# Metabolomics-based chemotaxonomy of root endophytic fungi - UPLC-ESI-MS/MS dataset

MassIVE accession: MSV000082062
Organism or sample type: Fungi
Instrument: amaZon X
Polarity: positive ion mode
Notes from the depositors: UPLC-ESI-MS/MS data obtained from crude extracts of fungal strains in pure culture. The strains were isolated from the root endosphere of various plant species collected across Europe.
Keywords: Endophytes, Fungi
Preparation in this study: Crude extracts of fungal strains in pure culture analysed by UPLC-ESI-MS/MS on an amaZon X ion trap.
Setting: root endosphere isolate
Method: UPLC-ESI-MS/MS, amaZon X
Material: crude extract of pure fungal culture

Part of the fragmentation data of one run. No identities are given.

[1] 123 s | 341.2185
109.1192 133
121.0096 222
123.0172 363
135.0713 171
139.1156 200
147.0841 122
174.9907 149
177.0846 135
243.9603 138
247.2094 115
261.1037 150
265.1229 363
279.2426 145
279.8168 181
280.3031 127
281.0739 999
282.0468 337
285.3231 424
295.0020 131
296.0822 164
296.2525 188
297.1384 160
301.9618 127
305.0565 152
306.1377 242
312.1654 597
320.9417 223
321.1599 106
322.8604 166
323.0837 290
323.2637 106
323.7422 209
324.3034 371
325.0228 125
331.0532 127
336.8035 139

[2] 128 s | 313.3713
107.0166 244
109.0231 250
111.1420 496
117.0529 614
123.0807 897
136.0540 471
137.1488 585
157.0216 253
165.1465 663
172.1521 484
213.8969 403
219.1152 292
237.1467 249
238.0215 268
239.0877 999
245.9595 291
248.9844 357
251.8635 847
253.9918 250
255.1029 470
257.2585 397
266.2405 278
267.8496 507
268.2731 331
268.9906 320
276.9282 291
277.1188 520
279.1601 278
280.9306 232
293.1325 391
294.0193 398
294.2268 888
294.9277 273
296.1069 510
297.0467 518
299.0217 337

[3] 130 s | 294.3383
121.0373 416
135.0441 389
136.1469 204
136.9594 488
143.1157 196
149.0220 207
156.9412 150
162.8658 358
177.0423 331
180.0530 235
181.0210 156
182.0529 343
194.1798 206
194.9051 221
203.0533 226
219.0642 519
231.0217 175
232.1151 177
233.0527 407
234.0381 347
236.9908 185
256.9644 267
257.9153 357
259.2408 192
264.1431 729
265.1133 451
270.7496 453
271.7614 765
275.1150 999
276.0244 309
277.1298 487
283.9595 223

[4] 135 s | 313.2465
111.1146 206
113.0534 213
118.9906 169
123.0497 670
125.1068 343
131.0417 240
134.9277 229
137.0841 746
151.1100 432
155.0533 195
161.0951 324
187.0841 424
196.1468 205
201.2404 170
214.0318 345
229.2093 173
235.8968 177
237.1543 164
238.9740 171
239.1624 180
243.2150 328
253.9018 361
255.1895 181
257.1342 349
267.0424 270
268.3378 267
277.1138 370
284.0219 280
293.1877 999
294.0720 274
296.2404 515

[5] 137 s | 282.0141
111.1139 167
121.1012 143
123.1436 107
125.1076 102
126.0505 66
126.9907 53
133.0667 53
136.9950 118
139.0067 58
149.0721 96
153.0590 77
156.9499 82
163.1746 122
167.1090 103
170.0714 87
177.1075 174
180.0012 999
181.0487 95
191.0522 55
203.1465 57
205.0970 146
205.9602 79
219.1484 66
221.9342 66
227.2266 58
231.1381 56
245.1869 109
246.1476 121
247.1968 729
248.1303 97
249.0053 398
262.1210 100
263.1482 722
264.1639 120
265.2209 466
279.1804 69

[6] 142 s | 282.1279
107.1179 55
109.0729 67
111.0190 56
114.1157 65
134.0415 50
135.1588 87
149.0551 132
151.2002 57
152.9680 59
163.1346 72
167.1341 61
177.0992 59
179.0986 71
180.0595 462
181.0062 96
182.0942 51
193.8967 63
197.1089 56
203.0463 166
205.0520 149
220.0247 90
221.0280 50
221.9823 96
234.2094 123
245.1410 182
247.1780 999
248.2610 152
249.0256 328
249.9853 113
251.9236 63
253.0904 52
262.1210 107
263.1795 518
264.1773 154
265.2014 870
266.3277 52

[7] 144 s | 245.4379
120.0595 824
121.1373 73
133.1294 104
135.9415 150
147.1154 59
149.1467 82
151.0218 150
155.9906 147
160.9872 157
163.0892 106
169.1157 191
171.9959 111
178.0844 99
187.0542 71
189.0907 132
196.9907 137
199.1101 176
199.9404 164
201.0122 92
203.8655 114
205.1500 85
217.0460 999
226.9625 181
227.7412 90
228.0951 148
228.9991 208
235.9993 69

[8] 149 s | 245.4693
105.0217 30
117.0530 26
118.0524 34
120.0896 386
121.0215 57
125.0843 69
131.9885 20
136.1154 104
137.0796 72
147.1125 22
161.1157 88
168.0841 26
169.0217 61
171.0530 62
172.0883 87
175.1470 63
181.0062 20
189.0882 85
194.0220 33
199.0616 256
200.0033 52
203.0685 81
208.9284 68
210.8040 76
217.0438 999
226.0656 214
226.7790 161
227.1296 165
227.8048 96
229.0728 129
229.9271 29

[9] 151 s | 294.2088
131.1154 189
137.0602 236
177.0265 162
180.9958 220
187.0531 302
194.9595 172
205.0134 145
210.1109 383
224.1614 274
233.9281 149
245.9592 245
246.9281 184
251.0571 204
257.2114 245
263.1965 302
264.2143 999
265.9808 282
274.1047 407
274.2928 299
275.1516 895
275.9998 413
277.2152 547

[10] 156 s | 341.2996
123.1500 815
132.8966 253
149.0383 384
165.1496 353
179.2094 164
196.9598 340
198.0375 569
211.1156 429
225.0532 260
226.9908 312
236.0214 168
248.0845 197
255.2752 201
258.0844 151
265.2074 199
268.1468 171
279.8655 151
280.2358 204
281.0697 805
282.2791 713
285.3182 190
287.1158 655
293.8967 316
294.9441 150
297.2406 170
297.8401 206
303.3026 198
304.8798 213
309.0844 464
311.8967 211
312.2086 412
322.1830 999
323.1818 322
323.3730 215
325.0205 425
329.3033 270

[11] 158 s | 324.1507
114.0747 999
123.0532 65
156.1096 160
205.0142 115
208.9857 102
219.9274 62
232.9859 67
245.0740 100
247.0357 64
248.9702 281
262.0189 163
263.2118 63
263.9263 72
264.9982 296
268.0871 97
271.1780 116
277.9557 196
278.9040 62
285.8950 68
286.9292 171
287.9282 74
288.9687 442
289.9879 276
290.9298 65
294.7417 354
295.0423 176
302.0932 67
304.0603 222
304.9447 80
306.0477 357
306.2146 130
306.8680 77
307.1381 366
310.9187 61
311.1377 170
318.2095 66

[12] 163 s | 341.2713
136.9450 185
137.1090 215
148.9589 270
166.1468 203
188.0531 333
195.0844 189
199.0844 187
207.8658 366
225.9590 201
247.0948 294
248.7406 238
255.0529 251
265.1031 236
266.3268 274
271.3062 304
279.9500 331
280.8498 220
281.0771 747
282.0972 884
283.1361 217
309.0224 375
309.8988 303
312.2277 617
313.2092 350
322.2045 999
322.7662 233
323.2361 245
324.0919 293
325.1475 223
335.9593 189

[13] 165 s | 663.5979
321.9830 32
336.2089 27
352.0695 41
400.2426 34
495.1819 191
496.2308 176
497.2931 60
538.3580 40
550.3640 32
551.2446 668
551.4615 71
551.5787 34
552.2410 214
553.1605 30
553.4202 33
568.9280 37
584.8973 29
599.5129 46
600.1698 31
600.9843 33
601.9174 32
603.7718 64
606.8103 30
607.3195 999
608.3171 241
608.6152 28
621.8389 32
624.7438 39
625.8653 42
626.7425 50
627.1305 42
627.7681 47
628.1969 42
632.1545 77
644.0630 39
644.7623 47

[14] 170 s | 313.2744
103.1095 137
109.0766 999
116.8853 189
123.1504 128
149.1783 127
163.1051 334
165.1386 278
200.1781 178
205.2093 263
213.1465 260
232.0844 123
237.1765 373
251.8557 261
252.0534 207
255.0059 279
256.1154 135
257.2960 182
266.8983 157
268.9243 194
269.1863 123
278.0976 539
279.0533 142
280.0222 139
283.1781 134
289.7283 165
293.1867 282
293.8108 148
294.1188 309
294.3042 123
295.1013 645
295.9799 315
296.7427 161
297.0733 195
298.7403 147

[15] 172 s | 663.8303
215.9902 31
217.9594 31
382.0857 30
395.0844 29
418.8196 28
495.1751 138
496.1920 134
496.4024 26
497.1561 43
528.9050 49
529.8132 34
549.2338 37
551.2513 618
551.4239 129
552.2958 187
591.0862 44
593.3350 41
599.7959 32
602.3113 26
605.4014 29
607.3181 999
608.3082 278
608.4319 29
616.4594 30
624.0070 46
625.6355 38
626.0599 46
626.4968 32
626.7902 115
627.0629 41
627.9138 42
628.7695 25
644.1450 27
645.9795 26
646.8801 44
647.4594 26

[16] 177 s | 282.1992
109.1123 68
121.1260 135
123.0735 66
125.1184 91
134.0792 83
135.0376 103
137.1188 103
138.9891 65
149.1002 305
151.0497 90
152.9506 95
163.0604 182
165.1845 74
180.0764 396
181.0751 72
181.9830 65
191.1206 144
193.1096 103
205.0255 271
209.0628 93
220.0157 157
220.8957 65
221.1195 89
223.0464 60
231.0197 72
245.0820 176
247.1896 999
248.2120 173
249.0480 165
249.3139 55
250.0599 76
262.0253 83
262.2100 120
263.2473 446
264.2528 166
265.2167 599

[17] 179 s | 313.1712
109.0520 270
117.1068 290
123.0441 269
128.9178 205
137.0162 123
145.0405 619
147.0779 139
161.0327 191
177.1528 124
186.1782 228
188.0011 143
195.1576 166
205.0212 135
214.0531 170
221.9591 162
237.2289 461
242.0840 173
251.0268 149
254.0373 358
257.2263 238
257.9296 260
273.1534 327
275.9860 221
279.1155 200
281.9279 425
282.7697 158
284.1779 130
289.7093 120
293.0927 999
293.7096 129
294.0630 579
295.0490 225
296.2167 184

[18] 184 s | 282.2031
107.0889 210
111.0529 106
114.0110 251
121.1520 141
123.0653 103
128.0775 101
135.1002 321
149.1021 117
151.0582 179
153.1505 185
163.1398 268
165.1445 96
170.1674 103
171.1446 99
177.1000 280
180.0132 999
181.9970 119
184.1650 172
184.9706 156
199.0150 102
205.0099 336
209.0758 115
220.0352 202
221.0574 156
223.2413 115
247.2074 868
248.1098 177
248.9935 174
249.1431 93
262.1839 124
263.1890 770
263.8159 92
264.0342 118
265.1808 848
266.2787 113
278.2240 117

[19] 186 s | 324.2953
114.0975 999
115.1422 130
133.1344 160
136.9909 80
156.1734 128
156.9282 88
160.9930 90
171.1469 108
181.0530 105
192.9749 544
197.8031 78
206.9523 150
218.8969 112
247.0530 84
248.9908 89
262.8844 82
266.9617 160
279.0816 238
282.0135 98
282.2329 263
284.7240 101
288.1678 140
289.0405 390
290.1155 77
292.0420 102
292.9930 146
302.7092 108
302.9301 167
305.1168 189
306.1270 464
306.9911 316
310.9705 92

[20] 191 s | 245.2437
104.9591 56
120.0584 999
130.0841 63
159.0561 123
160.9595 58
175.0209 57
181.0219 105
183.0353 126
188.9800 127
193.1156 110
197.1733 425
199.0532 72
203.9277 128
214.9302 134
217.0673 537
222.7783 151
225.0677 277
225.9830 117
226.2199 61
226.9144 95
227.1146 185
227.9591 92
228.7382 130
228.9991 195
235.9869 284

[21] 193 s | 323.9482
114.1435 453
158.0847 223
159.1156 250
190.0099 204
220.0250 331
248.9818 389
253.0762 393
255.0845 182
261.9594 177
262.7094 151
265.2100 157
266.9815 151
276.1762 331
277.9780 926
278.9677 392
282.1155 146
283.9287 168
284.9395 217
285.7457 148
289.0783 659
292.3665 420
292.8049 276
294.1361 394
297.1391 204
301.0873 147
301.8728 611
303.3361 211
304.1695 385
304.7806 344
304.9937 248
306.0713 999
306.7315 153
307.1207 823
309.9849 188
311.0538 309
321.8968 159

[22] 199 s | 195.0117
117.0192 378
135.1120 333
148.9713 698
149.1487 80
159.1154 88
164.8640 36
165.0876 106
165.9904 92
167.0218 130
170.8656 139
175.0962 294
175.8672 66
177.0388 999
193.1118 159

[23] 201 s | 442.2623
308.0319 22
377.9836 40
396.9870 21
405.9688 180
407.0154 45
422.9637 37
423.1678 21
423.9545 999
424.9279 319
425.9577 65

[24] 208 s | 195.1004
110.0820 213
116.9280 799
126.0531 394
133.0527 678
135.1420 69
135.9245 98
149.0839 457
152.9535 75
170.8035 190
174.8752 832
175.1137 442
175.8920 69
177.0389 999
177.9904 461

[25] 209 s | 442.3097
136.9593 490
199.0431 490
228.8345 520
267.9991 501
282.0637 727
308.1402 336
309.0540 518
315.2206 366
335.9993 678
348.8656 429
350.4281 389
365.8387 537
369.3977 443
379.8343 400
381.7868 619
383.0532 648
393.9283 447
394.9767 406
395.8388 452
396.8783 420
397.1490 350
404.6882 360
404.9114 466
405.8655 396
406.7426 430
416.0663 387
417.2722 386
418.1792 999
421.1944 478
422.4889 791
423.0787 969
424.1082 881
425.1249 651
431.8059 587
438.7204 442
439.7079 338

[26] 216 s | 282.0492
108.9862 89
111.0246 113
119.1063 101
121.0316 162
125.0012 81
133.0048 100
135.9050 111
147.9650 88
149.0590 134
151.1684 233
163.1679 116
167.1559 124
179.9766 815
180.1258 134
181.0076 294
182.0982 83
187.0195 147
191.1530 84
198.1778 92
205.1058 433
206.0966 111
207.0137 152
222.0335 116
231.0475 147
245.1425 233
246.1868 119
247.2006 987
248.1831 132
249.0923 552
250.0819 85
252.1447 169
262.1054 313
263.1396 561
263.7770 182
264.1821 260
265.1180 999

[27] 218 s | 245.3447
103.0531 91
120.0705 999
149.1472 92
152.9659 142
161.0180 128
174.0277 145
182.0526 124
184.0651 229
185.0354 80
186.9595 166
196.9650 159
199.1146 81
200.9828 178
201.8532 139
211.0218 119
211.9923 149
212.8896 135
213.0220 67
215.2648 98
217.0567 671
223.9595 84
225.0562 135
227.0961 649
227.9630 182
228.1208 135
228.9068 147
229.7409 170

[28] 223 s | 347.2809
232.9798 447
233.9700 40
303.0418 999
303.9899 155
305.0077 45
328.0779 39

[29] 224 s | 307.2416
121.0500 55
123.0120 25
166.9586 65
169.0296 44
181.0054 52
192.9926 87
194.9840 289
205.0366 58
207.0117 22
220.9509 57
229.1125 32
231.0457 41
232.9452 26
237.0960 32
238.9786 26
241.0073 53
243.0505 30
245.0258 61
247.0237 106
258.9879 21
263.0496 163
269.0333 88
271.0731 71
287.0490 223
288.0085 52
289.0421 999
290.0362 138

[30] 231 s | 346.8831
146.0531 47
148.9908 80
215.0417 95
232.9974 685
239.0132 82
240.1638 72
243.1115 47
244.9100 118
259.0843 46
260.9277 222
261.1209 61
275.0447 133
279.9595 52
282.9726 60
286.9247 80
298.7720 80
298.9940 63
299.9748 76
303.0189 999
303.9796 175
307.0966 280
308.9294 90
309.2420 54
310.9282 88
311.1553 67
319.9906 49
324.9472 61
326.9963 650
327.2437 65
327.8856 134
328.1066 206
328.9513 158
329.1854 288
330.0568 190
331.1809 133
344.1503 128

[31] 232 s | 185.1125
122.9873 40
125.0025 41
140.9354 637
141.8966 388
142.9855 356
151.1133 128
154.9587 346
159.8672 999
161.9161 251
162.9899 420
164.9209 734
165.9910 308
167.0220 772
181.9904 269

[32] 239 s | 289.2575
181.0501 22
188.9480 59
201.0197 40
205.0005 240
206.0397 29
215.0733 99
216.9608 21
224.9970 54
227.0629 32
229.0041 198
230.1686 31
231.0056 80
233.0184 163
234.0962 22
243.0537 413
244.1029 29
246.9870 450
247.9795 31
253.0295 80
261.0458 51
269.0844 25
271.0232 999
272.0220 101

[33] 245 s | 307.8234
111.1015 57
193.0134 118
194.9678 29
204.9538 23
231.0449 56
232.9630 46
243.0615 60
246.9871 246
247.9468 28
249.1302 29
266.0712 25
271.0452 138
272.0599 29
289.0537 999
290.0690 221

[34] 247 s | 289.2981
121.0654 25
177.0149 32
181.0799 22
187.0901 28
188.9833 21
191.0783 25
193.0304 22
201.0874 54
205.0189 335
206.0373 32
214.0622 20
215.0842 110
225.0436 90
227.0416 22
229.0345 194
230.0701 24
230.9871 77
233.0109 242
243.0768 438
244.0300 34
245.0831 23
247.0032 465
248.0284 46
253.0383 123
261.0795 75
271.0592 999
272.0507 108

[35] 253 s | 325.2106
139.0290 29
157.0457 65
168.9888 33
271.0792 35
289.0392 999
290.0557 154
307.0374 519
308.0645 80

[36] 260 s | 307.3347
111.1057 53
139.0594 31
193.0475 32
194.9628 31
204.9874 25
229.0942 33
231.0020 24
232.9727 37
243.0427 60
247.0213 109
271.0460 137
272.0128 24
287.0515 68
288.0556 81
289.0429 999
290.0324 122

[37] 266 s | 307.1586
111.1446 24
177.0144 25
194.9696 21
228.9769 28
243.1645 23
247.0631 77
271.0346 77
271.9970 21
287.0276 101
289.0641 999
290.0581 102

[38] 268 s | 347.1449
176.9373 64
178.0952 56
205.0054 167
210.0654 73
220.9920 118
222.9819 121
227.0966 52
230.9658 119
232.0919 71
232.9942 999
246.9859 274
248.8705 77
249.9346 53
261.0224 84
266.9565 53
275.0837 74
281.1722 51
284.3297 57
284.9276 118
285.1524 80
286.0438 55
289.9921 60
299.0425 70
299.8736 65
301.1176 192
302.1037 57
303.0168 257
305.0369 111
307.0266 62
311.0662 247
315.1832 84
317.0602 107
327.0656 717
328.0586 390
329.0780 685
330.1075 134

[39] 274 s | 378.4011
164.1093 51
166.1440 23
168.0803 52
192.0588 114
210.1318 61
262.0183 136
263.0168 34
280.0023 79
291.0247 49
343.0975 25
360.1305 999
361.0990 222

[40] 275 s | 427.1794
123.1051 32
131.1036 55
167.0004 34
169.0745 42
192.9775 65
195.0054 40
220.8896 28
233.0154 42
247.1135 34
259.0181 602
260.0642 29
260.9977 96
273.0737 125
274.0613 24
277.1263 37
278.9897 415
279.8931 58
291.0594 999
292.0293 133
333.9920 28
363.1071 22
381.0545 135
381.9997 34
391.0393 157
391.9942 23
407.2021 47
408.0579 41
408.9963 702
409.9998 166
